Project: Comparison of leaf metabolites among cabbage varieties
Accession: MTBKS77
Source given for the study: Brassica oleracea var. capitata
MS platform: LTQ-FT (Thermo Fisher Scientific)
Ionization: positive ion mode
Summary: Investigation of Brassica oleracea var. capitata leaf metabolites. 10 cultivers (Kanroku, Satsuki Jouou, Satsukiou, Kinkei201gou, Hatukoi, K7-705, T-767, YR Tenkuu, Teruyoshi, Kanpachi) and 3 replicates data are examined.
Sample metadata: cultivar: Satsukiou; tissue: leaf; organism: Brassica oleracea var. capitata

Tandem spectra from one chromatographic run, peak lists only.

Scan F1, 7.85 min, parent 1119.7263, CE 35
486.3514[100]

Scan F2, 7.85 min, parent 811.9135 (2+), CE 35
666.2787[10]
679.9026[17]
680.5637[49]
723.1315[13]
736.7938[100]
737.5088[50]
788.5358[26]
793.6481[12]
802.1076[10]
1165.5684[18]

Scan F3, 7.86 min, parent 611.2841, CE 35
195.0954[14]
366.2505[11]
397.2891[44]
398.2999[98]
399.2635[15]
437.2155[13]
448.2632[39]
449.2319[100]
450.2303[16]
578.2496[31]

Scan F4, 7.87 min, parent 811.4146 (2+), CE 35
666.1368[14]
680.1638[46]
681.0120[14]
723.0727[8]
736.6385[100]
737.5103[26]
787.9612[12]
788.6072[11]
1164.5635[18]
1165.5663[13]

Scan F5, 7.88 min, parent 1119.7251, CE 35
1091.8677[100]

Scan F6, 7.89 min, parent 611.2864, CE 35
195.1323[16]
366.1998[13]
397.2460[48]
398.2543[96]
399.2335[23]
448.2533[38]
449.2225[100]
450.2408[28]
578.2637[34]
579.2913[14]

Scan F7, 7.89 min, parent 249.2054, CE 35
101.1008[4]
115.0272[31]
117.0058[10]
118.1437[5]
173.0351[100]
175.0183[6]
231.0072[9]

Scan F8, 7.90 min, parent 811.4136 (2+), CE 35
666.5732[16]
680.0977[76]
681.0070[15]
722.5968[18]
736.3497[76]
736.9930[100]
788.5415[20]
793.6060[15]
1164.5402[24]
1165.5944[17]

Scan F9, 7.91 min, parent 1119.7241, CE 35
836.3151[94]
963.8660[72]
1069.1174[100]

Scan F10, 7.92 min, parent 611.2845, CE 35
195.0895[13]
366.2301[12]
397.2481[43]
398.2659[100]
399.3735[17]
437.1185[11]
448.2195[42]
449.2008[100]
450.2306[21]
578.2344[32]

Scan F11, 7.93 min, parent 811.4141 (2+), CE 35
666.1262[13]
679.8860[26]
680.5237[34]
722.7977[17]
736.6305[100]
737.4443[22]
788.1368[18]
793.6397[9]
1164.5780[15]
1165.6262[12]

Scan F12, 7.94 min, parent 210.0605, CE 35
174.9710[6]
192.8838[100]

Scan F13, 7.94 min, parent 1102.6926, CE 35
485.3304[19]
486.2676[20]
647.2401[29]
648.2546[21]
665.2474[100]
666.3013[67]
1043.4564[13]
1044.4326[16]
1083.4755[11]
1084.5350[28]

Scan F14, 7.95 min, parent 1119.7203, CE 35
998.1274[100]
1019.3704[60]

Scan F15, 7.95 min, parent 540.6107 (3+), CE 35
348.9926[8]
361.1193[26]
400.2420[27]
406.8115[9]
429.0958[4]
434.3943[10]
495.4095[7]
523.0612[21]
736.3125[100]
736.9459[10]

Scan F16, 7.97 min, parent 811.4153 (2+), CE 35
666.1503[18]
680.1164[61]
681.0817[17]
722.7812[15]
736.3824[46]
736.9973[100]
788.5003[17]
1065.5056[9]
1164.5249[14]
1165.6154[17]

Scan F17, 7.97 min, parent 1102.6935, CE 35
485.3410[26]
486.3344[14]
607.2150[12]
647.2617[24]
648.3734[15]
665.2112[100]
666.2368[52]
1043.4430[15]
1044.6016[13]
1084.5540[24]

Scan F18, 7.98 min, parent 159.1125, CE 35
96.9841[8]
117.1519[9]
131.1047[13]
141.1254[100]
142.1734[25]
150.0835[8]

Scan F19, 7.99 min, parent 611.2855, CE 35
366.2160[14]
397.2212[42]
398.2072[93]
399.2453[23]
437.1661[12]
448.1677[41]
449.1991[100]
450.2133[26]
578.2179[31]
579.3393[13]

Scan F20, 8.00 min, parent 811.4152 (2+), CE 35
666.1507[11]
679.7787[14]
680.4918[40]
722.7068[11]
736.6733[100]
737.4838[29]
788.4973[19]
793.6364[9]
1164.5479[12]
1165.4741[13]

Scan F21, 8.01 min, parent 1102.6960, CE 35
485.2518[25]
486.2203[24]
647.2675[27]
648.2838[28]
665.3021[100]
666.3213[85]
892.4562[13]
1044.4192[31]
1083.8513[15]
1084.6270[34]

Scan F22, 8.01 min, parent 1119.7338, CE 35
723.0355[44]
963.1764[100]

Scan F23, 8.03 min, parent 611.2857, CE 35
195.1052[13]
366.2216[12]
397.3295[49]
398.3271[96]
399.2798[22]
437.2059[14]
448.1951[43]
449.1946[100]
450.1819[23]
578.2167[35]

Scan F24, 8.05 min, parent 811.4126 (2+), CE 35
666.4761[9]
680.1481[48]
681.0689[8]
722.6540[11]
736.6440[100]
737.4861[21]
788.1541[20]
793.0608[6]
1164.4814[13]
1165.5496[15]

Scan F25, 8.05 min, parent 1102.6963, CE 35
485.2771[21]
486.2243[16]
647.2637[29]
648.2824[28]
665.2856[100]
666.3709[68]
892.3485[11]
1044.5093[22]
1083.5510[18]
1084.6128[35]

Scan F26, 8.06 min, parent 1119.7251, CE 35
995.5712[100]

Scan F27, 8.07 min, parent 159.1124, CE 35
97.1210[5]
115.0596[6]
117.1300[7]
131.0573[9]
141.0727[100]
142.0943[23]
150.1421[8]

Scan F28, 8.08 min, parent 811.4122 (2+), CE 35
666.0538[23]
680.0944[83]
680.9661[14]
723.0645[14]
736.3051[88]
737.0032[100]
788.1461[29]
793.6050[15]
1164.5256[29]
1165.5582[19]

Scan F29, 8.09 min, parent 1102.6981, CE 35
485.2759[18]
486.2780[15]
647.2399[25]
648.2250[13]
665.2867[100]
666.3436[50]
1043.3845[12]
1044.4501[13]
1083.5194[17]
1084.5276[24]

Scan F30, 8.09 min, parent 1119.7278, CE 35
1008.4663[100]
